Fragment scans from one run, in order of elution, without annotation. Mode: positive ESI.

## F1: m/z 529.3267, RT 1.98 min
86.099:2 104.107:10 177.104:1 316.950:2 327.288:3 329.207:4 330.213:4 389.172:1 409.175:2 433.203:2 433.292:1 445.203:5 463.215:3 469.297:2 470.292:5 473.129:10 489.238:2 492.270:5 492.343:10 499.789:6 512.407:2 529.328:100

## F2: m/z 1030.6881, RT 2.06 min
184.081:3 510.354:56 530.353:6 532.330:14 532.354:4 533.333:4 616.171:3 776.012:3 1027.402:3 1030.692:100

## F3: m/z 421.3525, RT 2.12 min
89.059:19 133.083:39 149.024:8 151.100:5 154.925:5 172.939:5 177.108:12 198.957:5 239.147:100 240.989:24 256.967:7 256.999:28 257.017:5 275.004:9 275.014:10 300.998:19 386.353:7 421.346:69

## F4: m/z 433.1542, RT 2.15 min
57.072:2 147.019:3 147.116:3 159.079:2 205.040:2 213.162:2 215.141:5 223.051:9 241.059:2 243.173:2 244.996:4 271.204:7 279.113:9 321.026:16 335.175:14 377.089:36 433.151:100

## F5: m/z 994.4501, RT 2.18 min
377.089:20 433.153:44 489.215:100 506.243:34 865.299:12 921.359:9 977.415:10 994.448:39

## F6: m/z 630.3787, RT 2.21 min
100.112:6 119.084:6 133.064:1 133.090:1 243.102:2 261.111:1 263.127:2 297.236:2 397.199:6 411.172:1 417.259:3 531.270:24 595.487:2 613.457:1 630.378:100

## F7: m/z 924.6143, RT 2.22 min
195.120:25 377.325:53 394.350:100 546.347:4 924.601:11

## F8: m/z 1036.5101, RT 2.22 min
397.200:7 531.272:100 548.296:48 1036.500:33

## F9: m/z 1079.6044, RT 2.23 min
119.085:6 397.200:6 531.273:100 532.275:93 548.297:39 549.302:39

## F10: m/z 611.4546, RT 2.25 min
279.231:8 280.237:5 295.194:99 313.205:55 331.215:7 355.216:11 524.367:7 551.434:100 558.460:9 569.441:13 576.466:27 594.482:17 611.454:31

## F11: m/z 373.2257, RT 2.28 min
136.121:6 246.230:10 263.228:4 264.238:21 295.191:100 313.205:45 331.218:5 338.280:13 338.311:5 355.219:18 356.289:27 356.323:5

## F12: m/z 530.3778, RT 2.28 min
274.274:2 341.304:12 347.314:3 471.302:31 530.377:100

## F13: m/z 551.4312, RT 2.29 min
119.085:18 120.089:12 133.066:4 184.072:5 237.161:7 238.168:9 279.127:4 295.193:65 310.137:6 313.202:38 400.210:4 414.191:4 431.178:6 515.445:3 533.458:7 534.288:79 551.433:100

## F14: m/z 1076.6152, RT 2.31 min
487.277:7 524.375:5 530.378:6 546.352:100 818.551:6 819.562:21 820.561:28 1076.618:28

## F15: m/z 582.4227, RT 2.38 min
184.073:10 506.360:6 524.371:100 582.422:11

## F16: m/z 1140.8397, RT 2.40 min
487.278:6 546.353:100 1140.835:70

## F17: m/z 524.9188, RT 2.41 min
86.098:6 104.108:25 125.001:8 184.074:100 341.306:6 506.362:37 507.364:6

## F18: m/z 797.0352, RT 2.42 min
104.108:6 184.072:4 487.286:14 506.365:7 524.373:57 525.379:4 544.610:3 546.356:66 797.041:100

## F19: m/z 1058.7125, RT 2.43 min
104.107:1 184.072:1 506.357:1 524.372:5 525.375:1 526.379:1 538.388:1 546.352:1 797.036:1 966.617:1 1047.736:10 1048.742:1 1055.306:1 1058.722:100

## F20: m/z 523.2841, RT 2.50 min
59.062:21 104.106:6 105.114:5 136.930:4 184.073:20 321.211:8 403.212:100 421.225:9 436.169:6 459.225:5 460.214:5 463.220:33 463.274:4 469.400:20 481.235:18 487.414:18 492.300:10 492.797:4 501.310:11 505.342:7 505.420:68 506.366:10

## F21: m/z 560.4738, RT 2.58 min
104.110:7 123.122:1 184.073:4 263.242:1 281.250:2 299.256:2 299.269:1 416.353:1 501.296:2 524.426:1 524.464:8 525.391:3 525.444:1 542.464:4 543.309:1 543.459:2 560.472:100

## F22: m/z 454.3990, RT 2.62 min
85.030:3 89.061:6 90.065:2 133.086:8 134.089:3 135.090:4 149.023:6 151.106:2 152.101:3 177.110:2 179.114:2 196.129:3 239.149:17 240.153:29 241.155:34 391.358:7 401.342:5 419.352:7 436.382:1 437.241:2 437.374:34 454.400:100

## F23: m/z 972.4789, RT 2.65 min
581.241:16 637.304:100 654.331:27 972.480:18

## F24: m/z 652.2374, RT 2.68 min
184.071:10 579.226:11 635.282:100

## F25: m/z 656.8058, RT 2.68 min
526.179:5 527.185:10 582.244:10 583.247:43 637.303:8 639.309:100 640.312:5

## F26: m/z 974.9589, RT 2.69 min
581.246:18 582.253:8 583.246:6 637.303:100 638.304:46 639.306:30 640.311:16 654.329:18 655.335:12 656.337:8 659.283:60 966.443:4 974.957:60

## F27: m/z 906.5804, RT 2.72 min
270.278:68 553.247:3 581.238:8 637.302:34 906.573:100

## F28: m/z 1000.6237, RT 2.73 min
151.096:37 347.315:45 364.340:100 637.304:7 1000.634:42

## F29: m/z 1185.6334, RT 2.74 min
119.086:4 397.199:6 398.202:4 531.272:100 532.275:96 548.297:7 549.301:7 637.301:16 638.305:15 654.328:6 655.332:5

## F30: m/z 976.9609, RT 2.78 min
165.090:6 337.025:15 393.088:16 429.376:8 446.404:5 469.113:15 525.180:78 531.278:34 532.270:6 554.263:6 581.242:100 598.461:19 598.477:10 637.281:9 637.301:51 659.290:36 660.282:6 675.266:10 695.356:84 915.423:6 946.028:6 976.948:8

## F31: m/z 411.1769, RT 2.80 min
59.064:8 133.065:71 149.022:27 150.025:12 167.031:6 215.108:10 261.149:4 277.106:5 310.213:3 393.183:4 394.227:9 394.248:4 394.291:5 394.323:11 411.182:100

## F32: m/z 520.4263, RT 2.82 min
184.071:17 223.170:14 239.163:22 240.165:13 251.203:9 279.231:28 304.234:8 321.023:5 377.087:5 399.977:8 401.333:4 433.161:9 449.378:5 467.385:28 485.400:29 502.346:5 502.396:15 503.230:16 503.312:6 503.413:100

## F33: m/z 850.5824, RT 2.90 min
119.086:7 263.134:5 303.286:11 320.321:10 397.203:8 411.179:4 531.273:100 548.291:13 850.572:15

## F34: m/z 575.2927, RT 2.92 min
88.114:5 279.238:5 319.266:5 321.031:6 335.178:16 377.090:35 389.337:9 403.360:8 427.309:6 433.154:88 433.329:16 447.343:9 461.365:16 475.371:5 515.342:9 519.096:7 519.120:13 521.444:5 539.445:21 539.475:5 557.455:100 575.294:15

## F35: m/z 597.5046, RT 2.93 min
59.063:35 263.236:8 269.138:12 279.233:6 281.246:30 299.256:17 317.271:25 319.224:5 403.208:29 404.360:4 455.133:13 526.468:8 537.281:97 544.478:21 555.290:21 561.491:14 562.493:100 579.432:10 579.495:27 580.499:26

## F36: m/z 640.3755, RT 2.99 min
102.128:25 279.234:2 419.387:3 429.387:1 543.076:27 543.115:2 569.503:1 577.473:2 587.493:3 587.526:1 595.485:2 599.145:2 605.502:11 605.520:4 620.493:2 623.395:1 623.524:11 640.370:100

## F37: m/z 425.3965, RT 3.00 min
67.053:11 89.063:12 133.096:99 149.023:12 172.983:35 190.988:9 200.971:56 215.022:39 233.035:15 239.151:51 240.150:51 241.019:21 321.030:95 407.382:100 408.188:13 408.329:27 408.353:40 425.399:27

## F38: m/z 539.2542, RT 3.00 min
107.049:6 144.061:1 159.081:26 175.015:8 184.070:4 213.010:4 231.081:6 253.123:2 330.929:3 330.950:3 357.067:4 371.113:3 373.087:3 374.977:2 418.952:3 483.158:9 483.188:7 504.404:8 504.425:7 522.402:2 522.423:15 539.254:100

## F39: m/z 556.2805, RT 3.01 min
159.080:20 207.032:6 223.063:14 224.065:6 225.062:10 231.079:5 266.996:6 268.995:7 281.050:8 282.055:5 283.050:12 299.074:5 355.068:16 356.071:12 357.067:44 371.102:24 372.104:15 373.099:58 483.191:9 539.145:9 539.254:100 556.277:17

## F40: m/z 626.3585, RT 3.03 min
88.113:18 167.070:5 433.368:47 530.130:2 555.471:2 566.309:3 591.444:2 591.467:5 609.399:26 609.459:2 609.515:6 626.362:100

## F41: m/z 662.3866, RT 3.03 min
88.113:8 132.134:1 184.072:14 662.392:100

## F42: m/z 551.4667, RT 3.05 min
119.085:19 120.089:17 133.063:4 399.210:9 399.366:6 400.223:5 413.178:5 417.376:6 515.441:8 533.455:30 533.488:9 534.283:100 551.468:32

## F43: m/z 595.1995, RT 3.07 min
59.063:11 279.231:11 307.260:6 321.276:5 333.271:5 392.364:7 423.367:8 447.224:6 450.375:6 464.386:7 524.445:6 537.273:5 542.471:11 542.487:5 559.471:27 560.476:100 577.462:6 577.481:5 578.249:11 578.484:71 595.196:34

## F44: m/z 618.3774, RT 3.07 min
88.113:47 338.235:3 531.268:7 531.290:2 618.375:100

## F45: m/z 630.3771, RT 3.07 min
100.112:13 119.084:11 263.129:4 397.199:5 411.173:3 531.272:54 630.378:100

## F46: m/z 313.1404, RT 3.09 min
91.056:56 149.022:100 205.090:21 295.235:8 313.145:51

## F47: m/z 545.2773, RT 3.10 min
183.040:13 229.003:30 379.104:11 435.169:100 545.279:36

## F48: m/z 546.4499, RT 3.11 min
183.040:6 184.041:2 229.002:12 230.012:5 380.105:1 380.119:3 380.131:2 435.169:16 436.171:31 487.283:1 529.428:2 544.666:1 544.712:1 546.450:100

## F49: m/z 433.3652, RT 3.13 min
119.084:2 135.078:1 135.093:1 321.023:5 347.178:3 373.277:7 373.289:4 392.228:5 415.355:9 416.217:24 433.364:100

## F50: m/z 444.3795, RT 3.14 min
59.064:16 323.221:18 323.240:8 324.227:100 341.235:16 342.240:40 381.379:6 384.252:28 402.254:15

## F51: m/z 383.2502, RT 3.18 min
323.226:100 341.236:44 383.251:55

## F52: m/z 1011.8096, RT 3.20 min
309.209:4 667.515:100 685.526:5 727.536:14 1011.807:87

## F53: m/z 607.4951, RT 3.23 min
165.094:4 219.177:7 323.224:93 341.237:53 487.220:6 607.497:100

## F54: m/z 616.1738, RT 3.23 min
172.161:1 263.229:1 281.241:1 281.258:1 317.265:1 498.163:2 539.279:4 557.159:16 580.499:1 599.510:1 616.171:100

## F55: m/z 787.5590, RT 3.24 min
309.209:21 327.222:10 383.248:11 401.257:7 443.268:100 461.281:5 635.490:8 653.499:12 667.518:23 727.540:39 787.560:84

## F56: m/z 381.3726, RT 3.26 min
57.072:14 109.105:3 121.098:7 135.117:11 195.123:13 196.120:4 260.955:10 321.289:11 323.226:49 341.233:22 363.352:72 364.260:23 364.319:11 364.340:23 381.369:100

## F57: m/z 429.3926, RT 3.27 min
57.072:20 111.119:5 165.092:7 176.044:28 299.256:18 328.226:28 369.200:100 383.323:61

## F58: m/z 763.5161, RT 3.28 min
184.071:2 309.210:15 309.232:2 327.217:7 383.252:9 401.259:8 419.199:2 419.239:2 419.348:4 419.374:3 475.294:4 580.394:2 616.167:5 635.498:24 653.500:22 667.518:5 667.536:3 703.352:2 705.471:2 727.533:16 727.557:10 763.517:100

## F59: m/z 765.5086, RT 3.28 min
309.207:16 310.207:5 367.280:39 401.257:8 421.223:12 421.327:9 421.367:80 481.208:8 580.530:6 580.558:5 635.501:17 653.492:27 667.500:23 691.459:13 705.465:100 727.536:21 729.540:18 765.517:90

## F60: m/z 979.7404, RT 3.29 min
355.209:5 373.217:6 577.473:6 594.273:6 597.389:18 597.419:6 635.381:20 635.451:100 635.488:5 635.506:5 695.244:5 859.540:7 979.752:47

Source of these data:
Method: reversed phase LC-QTOF
Run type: pooled QC
Title: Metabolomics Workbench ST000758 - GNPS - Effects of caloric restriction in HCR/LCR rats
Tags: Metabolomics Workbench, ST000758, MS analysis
